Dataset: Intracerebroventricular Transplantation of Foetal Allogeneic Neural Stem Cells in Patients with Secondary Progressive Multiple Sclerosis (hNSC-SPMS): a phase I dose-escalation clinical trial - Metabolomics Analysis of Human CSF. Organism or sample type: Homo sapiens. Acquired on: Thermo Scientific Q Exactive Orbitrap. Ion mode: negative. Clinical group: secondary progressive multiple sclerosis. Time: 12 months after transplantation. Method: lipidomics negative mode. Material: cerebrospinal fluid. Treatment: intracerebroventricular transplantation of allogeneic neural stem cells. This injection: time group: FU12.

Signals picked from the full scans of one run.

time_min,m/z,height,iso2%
2.22,173.117,2.4e4,-
2.22,144.102,2.0e4,-
2.24,243.036,4.6e4,-
2.24,527.020,4.2e4,-
2.25,238.672,1.0e5,-
2.25,390.882,4.1e4,-
2.25,376.025,3.6e4,-
2.25,224.671,3.1e4,-
2.25,297.244,9.4e4,-
2.25,140.071,9.0e4,-
2.25,279.233,4.7e4,-
2.25,360.085,4.6e4,-
2.25,447.081,4.6e4,-
2.25,465.093,3.8e4,-
2.25,186.113,3.0e4,-
2.25,194.118,2.3e4,-
2.26,126.904,2.4e4,-
2.26,458.065,2.4e4,-
2.27,168.102,3.5e4,-
2.27,197.129,4.7e4,-
2.27,212.129,4.4e4,-
2.27,152.071,3.8e4,-
2.27,184.097,3.7e4,-
2.27,164.071,2.0e4,-
2.28,409.236,5.9e4,-
2.28,432.305,5.8e4,-
2.28,170.081,3.4e4,-
2.28,179.082,3.1e4,-
2.29,493.070,8.6e4,-
2.29,433.102,7.2e4,-
2.29,509.082,6.9e4,-
2.29,207.087,6.6e4,-
2.29,235.979,2.8e4,-
2.29,262.156,2.5e4,-
2.30,152.967,1.1e5,-
2.30,193.035,1.0e5,-
2.30,225.061,1.0e5,-
2.30,247.031,9.3e4,-
2.30,147.029,7.9e4,-
2.30,377.040,7.3e4,-
